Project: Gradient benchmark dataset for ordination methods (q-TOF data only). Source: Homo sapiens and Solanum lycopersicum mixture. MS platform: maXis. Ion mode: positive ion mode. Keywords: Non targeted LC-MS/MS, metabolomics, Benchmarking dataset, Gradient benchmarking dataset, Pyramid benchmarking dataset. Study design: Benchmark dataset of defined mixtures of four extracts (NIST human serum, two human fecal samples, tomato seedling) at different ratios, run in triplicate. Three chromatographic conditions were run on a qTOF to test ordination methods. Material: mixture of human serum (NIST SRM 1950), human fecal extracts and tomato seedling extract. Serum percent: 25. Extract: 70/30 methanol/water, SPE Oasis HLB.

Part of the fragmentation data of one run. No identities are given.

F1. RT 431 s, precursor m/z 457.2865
#Mass,rel_int
137.0574,0.030
137.0966,0.062
165.0903,1.000
205.1195,0.037
321.2727,0.082
339.2158,0.065
357.2331,0.058

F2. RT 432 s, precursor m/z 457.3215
#Mass,rel_int
133.0997,0.058
137.0605,0.070
137.0957,0.122
149.0966,0.063
149.1311,0.071
165.0912,1.000
166.0901,0.075
191.1022,0.068
199.0736,0.075
271.2043,0.065
321.2736,0.168
339.2171,0.071
455.2856,0.058
455.3338,0.074

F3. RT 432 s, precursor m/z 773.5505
#Mass,rel_int
321.2041,0.050
339.2193,0.394
340.2273,0.094
341.1593,0.049
357.2304,1.000
358.2367,0.191
375.2418,0.338
376.2488,0.084
457.3322,0.099
471.2511,0.050
473.2563,0.110
491.2711,0.105
771.4996,0.073
773.5603,0.475

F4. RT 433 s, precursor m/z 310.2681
#Mass,rel_int
96.0447,0.051
96.0809,0.045
99.0647,0.051
110.0588,0.337
124.0741,0.135
137.0933,0.052
189.0059,0.049
191.1789,0.047
236.1995,0.134
250.2123,0.078
264.2720,0.218
265.2688,0.051
292.2634,1.000
293.2645,0.352

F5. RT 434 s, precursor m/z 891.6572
#Mass,rel_int
455.3244,0.039
456.3213,0.154
457.3279,1.000
458.3321,0.248
459.3329,0.040

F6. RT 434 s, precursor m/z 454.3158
#Mass,rel_int
109.1019,0.271
115.0361,0.262
115.0705,0.230
137.0570,1.000
137.1326,0.259
159.1142,0.293
163.0759,0.233
170.0793,0.239
177.0896,0.337
191.1029,0.215
207.0992,0.233
253.1983,0.317
271.2007,0.507
321.2732,0.252

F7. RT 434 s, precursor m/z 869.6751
#Mass,rel_int
137.0576,0.110
165.1007,0.062
180.1101,0.069
203.1066,0.058
207.1009,0.107
417.3348,1.000
418.3403,0.215
419.2635,0.060
437.1820,0.161
455.3318,0.088
457.3354,0.120
499.3299,0.096
569.2598,0.064
622.0236,0.060

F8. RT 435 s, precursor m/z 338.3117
#Mass,rel_int
254.2782,0.034
268.2987,1.000
269.3036,0.223
270.3003,0.039
338.3156,0.368

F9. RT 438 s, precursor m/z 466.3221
#Mass,rel_int
155.0094,0.054
165.0908,0.038
294.3148,1.000
295.3172,0.214
312.3249,0.226
313.3308,0.032
392.2919,0.038
448.3185,0.052
466.3266,0.059

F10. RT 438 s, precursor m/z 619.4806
#Mass,rel_int
321.2390,0.792
322.2419,0.123
331.9550,0.098
351.9584,0.060
393.9701,0.198
413.9769,0.134
415.9717,0.106
455.9880,0.179
457.9821,0.064
475.9928,0.220
477.9888,0.400
540.0057,1.000
541.0084,0.081
558.0161,0.346

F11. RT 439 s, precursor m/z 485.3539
#Mass,rel_int
95.0879,0.031
149.0918,0.025
155.0088,0.027
160.0741,0.030
165.0915,0.027
187.1485,0.030
223.1116,0.029
265.1682,0.027
321.2754,0.292
322.2834,0.106
365.3008,0.027
445.2607,0.042
483.3417,0.027
485.3576,1.000

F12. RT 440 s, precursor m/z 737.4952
#Mass,rel_int
97.0696,0.034
126.0873,0.052
137.0607,0.037
184.0761,0.034
187.0361,0.064
321.2389,0.039
349.2742,0.043
373.2322,0.053
436.3360,0.061
437.1950,0.060
437.2722,0.057
441.2577,0.061
479.3064,0.045
737.5034,1.000

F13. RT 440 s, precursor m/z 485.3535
#Mass,rel_int
99.0790,0.013
137.0623,0.013
137.1274,0.013
155.0033,0.017
156.1391,0.012
165.0924,0.014
187.0697,0.017
188.0738,0.013
209.0781,0.013
321.2363,0.025
321.2766,0.239
322.2781,0.049
483.3540,0.035
485.3589,1.000

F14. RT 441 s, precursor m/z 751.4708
#Mass,rel_int
159.1162,0.044
165.0927,0.048
184.0716,0.045
315.1912,0.063
321.2441,0.142
322.2418,0.076
343.2319,0.053
363.2765,0.058
485.3740,0.043
505.2997,0.067
590.4046,0.042
627.4597,0.052
693.4797,0.044
751.4795,1.000

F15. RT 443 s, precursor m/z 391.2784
#Mass,rel_int
109.0612,0.057
137.0584,1.000
138.0607,0.073
151.0753,0.036
161.0950,0.030
163.0740,0.134
165.0891,0.194
177.0897,0.597
178.0951,0.048
191.1060,0.244
205.1216,0.037
373.2734,0.039

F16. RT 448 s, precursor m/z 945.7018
#Mass,rel_int
321.2742,0.047
483.3457,0.060
484.3510,1.000
485.3574,0.873
486.3630,0.178

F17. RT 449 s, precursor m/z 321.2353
#Mass,rel_int
81.0637,0.067
119.0812,0.060
135.1149,0.066
146.9969,0.079
165.0882,0.084
203.0942,0.056
205.0762,0.105
217.1217,0.057
233.1062,0.080
249.1494,0.072
321.2399,1.000

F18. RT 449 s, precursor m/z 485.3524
#Mass,rel_int
186.0657,0.014
321.2762,0.450
322.2799,0.119
485.3591,1.000

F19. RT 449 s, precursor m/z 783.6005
#Mass,rel_int
321.2749,0.047
483.3450,0.039
484.3516,0.487
485.3589,1.000
486.3623,0.293
487.3685,0.039

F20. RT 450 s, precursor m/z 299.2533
#Mass,rel_int
79.0534,0.211
81.0681,0.442
91.0536,0.294
95.0842,0.833
105.0692,0.253
107.0838,0.559
109.0992,1.000
119.0840,0.377
121.1010,0.200
123.1159,0.710
133.0995,0.395
141.1268,0.665
147.1147,0.273
245.2245,0.176

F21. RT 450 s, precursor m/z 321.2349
#Mass,rel_int
141.0207,0.037
147.1152,0.029
151.1120,0.034
165.0914,0.061
177.0485,0.034
179.0566,0.041
193.1198,0.035
205.0742,0.024
206.0733,0.036
208.0980,0.023
217.1102,0.048
231.0891,0.027
237.1384,0.024
321.2380,1.000

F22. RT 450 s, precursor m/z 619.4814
#Mass,rel_int
321.2391,1.000
322.2425,0.203

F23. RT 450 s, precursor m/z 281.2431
#Mass,rel_int
79.0531,0.261
81.0678,0.500
91.0522,0.613
93.0692,0.198
95.0834,1.000
105.0685,0.631
107.0841,0.884
109.1003,0.963
119.0846,0.569
121.1003,0.264
123.1155,0.577
133.1001,0.677
147.1168,0.453
161.1331,0.168

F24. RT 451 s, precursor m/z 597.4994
#Mass,rel_int
109.0993,0.046
111.1153,0.044
123.1153,0.072
141.1260,0.304
235.2410,0.052
245.2260,0.153
253.2519,0.240
254.2550,0.040
263.2364,0.185
264.2397,0.036
281.2471,0.229
282.2505,0.045
299.2573,1.000
300.2610,0.185

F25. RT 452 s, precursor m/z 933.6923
#Mass,rel_int
337.2049,0.043
355.2150,0.245
356.2177,0.046
373.2256,0.132
635.4544,1.000
636.4580,0.361
637.4606,0.079

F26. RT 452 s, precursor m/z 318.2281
#Mass,rel_int
95.0855,0.362
107.0825,0.280
123.1139,0.477
137.0940,0.257
141.1250,0.415
165.0925,1.000
189.0824,0.304
215.0961,0.264
217.0741,0.309
217.1088,0.607
219.0560,0.258
219.1269,0.641
235.1229,0.365
237.1389,0.510

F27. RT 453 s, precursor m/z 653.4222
#Mass,rel_int
189.0056,0.075
215.0579,0.232
217.0528,0.074
271.0832,0.185
289.0942,0.139
299.1154,0.087
353.1764,0.123
371.1877,1.000
372.1895,0.214
373.1883,0.482
374.1920,0.095
375.1831,0.162
391.1995,0.126
653.4269,0.067

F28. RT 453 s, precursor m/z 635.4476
#Mass,rel_int
321.2401,0.033
337.2046,0.157
355.2153,1.000
356.2182,0.170
357.2184,0.035
373.2260,0.484
374.2283,0.102
378.2316,0.048

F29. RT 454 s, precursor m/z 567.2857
#Mass,rel_int
133.0968,0.380
165.0853,0.572
179.1099,0.546
193.0836,0.524
245.0783,0.380
267.1200,0.703
269.1352,0.511
321.2330,0.660
337.2166,0.463
355.2265,0.926
508.2802,1.000
549.2951,0.415
565.2589,0.511
565.3804,0.865

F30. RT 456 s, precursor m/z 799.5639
#Mass,rel_int
337.2028,0.148
338.2042,0.037
355.2165,1.000
356.2195,0.173
373.2263,0.591
374.2241,0.065
484.3470,0.079
485.3612,0.076
498.2786,0.046
499.2814,0.039
501.2864,0.034
501.3614,0.101
502.3342,0.037
799.5758,0.366

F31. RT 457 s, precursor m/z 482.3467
#Mass,rel_int
109.0989,0.041
137.0938,0.030
165.0893,0.546
166.0950,0.065
188.0728,0.038
205.1207,0.072
257.0768,0.032
321.2738,1.000
322.2790,0.137
373.2193,0.031
423.2506,0.037

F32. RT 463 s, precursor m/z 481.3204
#Mass,rel_int
107.0808,0.036
109.1016,0.035
135.0783,0.036
137.0938,0.049
149.0961,0.044
151.0739,0.045
165.0903,1.000
166.0907,0.128
179.1068,0.040
205.1228,0.077
315.2230,0.064
317.2456,0.106
321.2762,0.332
481.3241,0.303

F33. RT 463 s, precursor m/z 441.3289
#Mass,rel_int
109.0994,0.097
135.1156,0.081
137.0948,0.075
149.0930,0.071
149.1342,0.041
165.0903,1.000
166.0963,0.113
177.1614,0.070
191.1046,0.044
203.1778,0.057
205.1337,0.058
275.1978,0.109
276.2029,0.044
439.2780,0.145

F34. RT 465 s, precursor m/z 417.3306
#Mass,rel_int
137.0583,1.000
138.0612,0.092
149.0958,0.035
163.0746,0.031
165.0924,0.127
166.0936,0.049
177.0900,0.130
191.1034,0.106
206.1216,0.040

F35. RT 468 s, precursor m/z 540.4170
#Mass,rel_int
102.0887,0.097
119.0855,0.032
123.1152,0.126
185.0728,0.038
256.2618,0.037
283.2624,0.370
284.2675,0.073
340.3199,1.000
341.2648,0.032
341.3253,0.256
366.3347,0.068

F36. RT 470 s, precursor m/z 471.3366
#Mass,rel_int
135.1146,0.079
147.1138,0.104
151.0729,0.211
152.0782,0.092
173.0569,0.121
213.0885,0.145
243.0591,0.095
310.1869,0.081
321.2766,1.000
322.2743,0.166
399.2209,0.069
468.3217,0.073
469.2965,0.153
469.3368,0.107

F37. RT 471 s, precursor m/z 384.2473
#Mass,rel_int
103.0530,0.038
131.0480,0.161
135.0427,1.000
136.0471,0.078
161.0588,0.105
173.0580,0.033
175.0750,0.049
187.0741,0.062
283.1712,0.039

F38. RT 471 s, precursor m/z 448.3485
#Mass,rel_int
151.0744,0.112
152.0816,0.085
164.0827,0.313
165.0881,0.061
173.0967,0.034
189.0913,0.141
191.1062,1.000
192.1091,0.147
430.3481,0.058

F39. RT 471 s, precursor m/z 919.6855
#Mass,rel_int
470.3358,0.207
471.3443,1.000
472.3470,0.304
473.3504,0.048

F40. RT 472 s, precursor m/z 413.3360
#Mass,rel_int
123.0797,0.082
151.0746,1.000
163.1088,0.052
177.0890,0.539
189.0931,0.075
189.1253,0.075
191.1049,0.492
192.1087,0.090
202.0978,0.065
203.1068,0.128
205.1215,0.338
206.1263,0.066
217.1233,0.114
231.1403,0.049

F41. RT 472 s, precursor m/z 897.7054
#Mass,rel_int
151.0744,0.235
177.0905,0.063
191.1063,0.089
203.1062,0.048
205.1213,0.072
217.1215,0.031
221.1166,0.090
231.1360,0.041
413.3403,0.147
431.3517,1.000
432.3552,0.295
433.3615,0.049

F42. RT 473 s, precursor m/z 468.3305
#Mass,rel_int
95.0823,0.104
151.0740,1.000
152.0776,0.125
165.0868,0.071
177.0891,0.073
189.0898,0.081
191.1071,0.147
205.1218,0.097
213.0885,0.162
221.1174,0.119
243.0506,0.107
244.1586,0.068
321.2750,0.314
389.0850,0.064

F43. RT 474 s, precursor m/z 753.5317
#Mass,rel_int
165.0919,0.097
425.3409,0.079
471.3509,0.106
592.3732,0.082
592.4340,1.000
593.4388,0.448
594.4361,0.087
608.4308,0.092
610.4453,0.153
611.4664,0.041
626.4434,0.061
717.5208,0.046
718.5237,0.053
733.5190,0.049

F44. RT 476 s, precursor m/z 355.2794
#Mass,rel_int
81.0669,0.389
105.0707,0.395
107.0853,0.413
109.0993,0.994
121.0986,0.504
123.1150,0.404
131.0852,0.447
133.1017,0.401
147.1155,0.699
160.0982,0.438
161.1325,0.605
163.1464,0.392
283.3104,0.392
353.3510,1.000

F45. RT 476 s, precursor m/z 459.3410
#Mass,rel_int
107.0838,0.077
137.0940,0.077
147.1133,0.050
149.0952,0.118
165.0904,1.000
166.0979,0.062
171.1186,0.043
179.0689,0.193
189.0917,0.094
191.1056,0.049
203.1032,0.081
205.1215,0.240
217.1265,0.068
442.3407,0.090

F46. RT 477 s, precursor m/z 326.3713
#Mass,rel_int
91.0460,0.043
107.0841,0.044
186.2205,1.000
187.2268,0.068
193.0471,0.067
230.8682,0.050
256.8889,0.043

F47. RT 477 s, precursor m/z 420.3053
#Mass,rel_int
119.0478,0.123
123.0421,0.127
133.0999,0.061
136.0739,1.000
147.0394,0.105
147.1107,0.060
165.0546,0.479
166.0581,0.052
182.0787,0.191
189.0871,0.052
199.1499,0.052
205.1239,0.065
339.2195,0.066
391.2481,0.046

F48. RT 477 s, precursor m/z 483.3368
#Mass,rel_int
137.0959,0.052
149.1004,0.041
177.0930,0.036
187.0621,0.036
275.2730,0.036
283.2747,0.055
319.2600,0.443
320.2645,0.045
397.2909,0.040
480.1879,0.037
481.2699,0.042
481.3246,0.069
481.3594,0.120
483.3427,1.000

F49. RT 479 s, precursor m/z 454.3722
#Mass,rel_int
119.0836,0.048
123.1069,0.083
145.0972,0.046
159.1144,0.060
165.0909,0.056
173.1075,1.000
174.1105,0.185
175.1486,0.054
179.0993,0.045
189.1624,0.041
190.1330,0.092
191.1771,0.062
201.1653,0.085
203.1790,0.075

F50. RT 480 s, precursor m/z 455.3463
#Mass,rel_int
131.0846,0.088
135.1151,0.093
159.1166,0.105
161.1319,0.097
173.1073,1.000
174.1089,0.090
175.1512,0.138
187.1494,0.240
191.1762,0.083
201.1620,0.559
203.1799,0.233
215.1755,0.077
245.1565,0.084
247.1680,0.141

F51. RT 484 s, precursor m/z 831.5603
#Mass,rel_int
277.2141,0.048
367.1690,0.042
426.2731,0.503
427.2806,1.000
428.2845,0.292
429.2837,0.067
445.2797,0.038
459.2025,0.031
610.2352,0.030
828.5453,0.036
829.5497,0.127
831.5689,0.036

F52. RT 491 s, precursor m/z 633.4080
#Mass,rel_int
107.0836,0.272
135.1163,0.530
255.0217,0.318
273.1817,0.272
328.1763,0.442
567.2847,0.396
575.4133,1.000

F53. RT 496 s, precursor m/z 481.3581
#Mass,rel_int
107.0853,0.052
166.0909,0.051
225.0564,0.045
225.0887,0.381
226.0954,0.047
317.2325,0.052
319.2618,0.154
321.2789,0.074
322.3489,0.043
397.3076,0.130
451.3389,0.058
452.3560,0.055
479.3160,0.130
481.3647,1.000

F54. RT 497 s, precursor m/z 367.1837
#Mass,rel_int
116.9716,0.475
130.9994,0.340
142.9981,0.258
148.9600,0.315
170.9935,0.239
173.0086,0.343
174.9881,1.000
176.9848,0.530
181.0532,0.255
184.9875,0.220
189.0055,0.820
191.0012,0.236
203.0195,0.259
299.1335,0.329

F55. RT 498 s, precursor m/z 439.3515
#Mass,rel_int
107.0847,0.361
119.0839,0.192
121.1000,0.234
135.1158,0.336
147.1174,0.264
161.1297,0.193
163.1490,0.191
175.1478,0.203
189.1623,1.000
191.1784,0.511
201.1616,0.391
203.1785,0.956
204.1823,0.244
205.1911,0.234

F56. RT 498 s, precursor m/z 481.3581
#Mass,rel_int
105.0714,0.061
123.1217,0.055
189.1595,0.057
205.1214,0.066
225.0881,0.593
226.0945,0.059
319.2610,0.079
321.2734,0.073
383.3271,0.083
397.3094,0.105
451.3568,0.063
463.3575,0.059
479.3409,0.083
481.3652,1.000

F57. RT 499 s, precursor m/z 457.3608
#Mass,rel_int
95.0845,0.077
121.1002,0.086
135.1151,0.081
147.1150,0.116
161.1314,0.087
163.1478,0.135
175.1470,0.080
177.1635,0.077
189.1633,0.372
191.1787,0.624
203.1791,1.000
204.1823,0.179
205.1940,0.080
249.1859,0.104

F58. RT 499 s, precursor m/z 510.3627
#Mass,rel_int
107.0843,0.167
109.0997,0.312
133.0987,0.183
135.1168,0.468
142.0246,0.733
147.1161,0.450
149.1327,0.260
161.1315,0.352
175.1483,0.326
203.1769,0.230
215.1794,0.315
259.2420,0.186
369.3492,1.000
370.3566,0.268

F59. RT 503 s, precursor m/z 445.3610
#Mass,rel_int
137.0945,0.113
149.0956,0.107
149.1316,0.075
165.0580,0.059
165.0907,1.000
166.0923,0.090
175.1456,0.045
177.0914,0.053
189.0917,0.053
189.1654,0.068
203.1056,0.188
217.1262,0.053
231.1349,0.055
443.3294,0.071

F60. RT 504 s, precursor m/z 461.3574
#Mass,rel_int
149.0930,0.252
165.0901,1.000
166.1015,0.113
177.0921,0.099
203.1056,0.286
223.0643,0.430
225.0419,0.857
226.0376,0.116
229.1220,0.136
281.0520,0.149
299.0606,0.630
300.0720,0.134
355.0644,0.099
444.3690,0.095
